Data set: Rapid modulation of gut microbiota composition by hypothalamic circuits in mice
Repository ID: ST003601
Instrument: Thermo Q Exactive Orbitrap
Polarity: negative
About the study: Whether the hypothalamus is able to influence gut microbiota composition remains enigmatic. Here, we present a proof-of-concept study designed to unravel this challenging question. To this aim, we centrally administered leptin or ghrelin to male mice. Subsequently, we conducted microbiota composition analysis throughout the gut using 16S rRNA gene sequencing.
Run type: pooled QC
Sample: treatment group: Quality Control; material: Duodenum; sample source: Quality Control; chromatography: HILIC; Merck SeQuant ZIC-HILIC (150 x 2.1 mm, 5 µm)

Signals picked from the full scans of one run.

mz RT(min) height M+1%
205.0723 4.88 5.7e4 -
196.9769 4.88 5.5e4 -
152.9875 4.88 5.5e4 -
238.0206 4.88 5.5e4 -
140.9875 4.88 5.4e4 -
136.0164 4.88 5.3e4 -
525.2692 4.88 5.1e4 -
140.9973 4.88 4.9e4 -
211.0466 4.88 4.8e4 -
115.9220 4.88 4.5e4 -
212.9995 4.88 4.3e4 -
187.9425 4.88 4.3e4 -
84.9437 4.88 4.1e4 -
190.0729 4.88 3.9e4 -
136.9927 4.88 3.9e4 -
128.0115 4.88 3.7e4 -
173.0473 4.88 3.6e4 -
380.1748 4.88 3.1e4 -
107.9951 4.88 3.0e4 -
178.0521 4.88 2.4e4 -
175.0257 4.93 3.5e5 -
182.9978 4.93 3.1e5 -
440.1693 4.93 2.8e5 -
136.8644 4.93 2.7e5 -
411.1078 4.93 2.5e5 -
375.1316 4.93 2.3e5 -
237.0256 4.93 2.1e5 -
556.3321 4.93 1.7e5 28
162.8403 4.93 1.7e5 -
225.0078 4.93 1.7e5 -
90.9814 4.93 1.5e5 -
359.1575 4.93 1.4e5 -
191.0204 4.93 1.4e5 -
467.1887 4.93 1.3e5 -
297.0462 4.93 1.3e5 -
236.0052 4.93 1.3e5 -
188.0233 4.93 1.2e5 -
204.0705 4.93 1.2e5 -
189.0415 4.93 1.1e5 -
395.1337 4.93 9.4e4 -
199.0384 4.93 9.1e4 -
392.1748 4.93 8.6e4 -
413.1049 4.93 8.6e4 -
577.1601 4.93 8.5e4 -
118.9054 4.93 8.2e4 -
126.9063 4.93 7.8e4 -
392.1388 4.93 7.3e4 -
80.9655 4.93 6.6e4 -
172.0275 4.93 6.4e4 -
182.9236 4.93 6.2e4 -
403.1836 4.93 5.8e4 -
164.8372 4.93 5.8e4 -
177.0416 4.93 5.4e4 -
128.9609 4.93 5.3e4 -
157.8730 4.93 4.9e4 -
218.0863 4.93 4.5e4 -
129.0318 4.93 4.5e4 -
88.9886 4.93 4.1e4 -
198.0419 4.93 4.0e4 -
239.0596 4.93 3.9e4 -
168.9822 4.93 3.5e4 -
160.8980 4.93 3.5e4 -
128.0189 4.93 3.4e4 -
221.0016 4.93 3.4e4 -
146.0371 4.93 3.3e4 -
421.1365 4.99 8.1e5 20
111.0101 4.99 1.7e5 -
255.0885 4.99 1.5e5 -
159.0311 4.99 1.1e5 -
327.0751 4.99 9.2e4 -
354.0945 4.99 5.9e4 -
330.1308 4.99 5.3e4 -
329.0727 4.99 5.2e4 -
162.8951 4.99 5.2e4 -
138.9719 4.99 4.9e4 -
766.5417 4.99 4.3e4 -
312.9289 4.99 4.3e4 -
339.2003 4.99 3.4e4 -
465.2987 4.99 3.3e4 -
221.0304 4.99 2.9e4 -
126.9304 4.99 2.8e4 -
140.0003 4.99 2.7e4 -
291.0984 5.04 6.8e5 12
182.9824 5.04 4.2e5 -
756.3418 5.04 3.3e5 48
539.1812 5.04 1.6e5 22
182.9774 5.04 1.4e5 -
61.9863 5.04 1.3e5 -
126.9542 5.04 4.6e4 -
171.0674 5.04 3.7e4 -
349.0890 5.10 6.9e5 -
357.0555 5.10 3.8e5 -
151.0332 5.10 3.4e5 16
333.0940 5.10 2.8e5 -
371.0056 5.10 2.3e5 -
373.0026 5.10 1.8e5 -
390.0975 5.10 1.6e5 -
151.0190 5.10 1.4e5 -
200.0569 5.10 1.3e5 -
140.0365 5.10 8.0e4 -
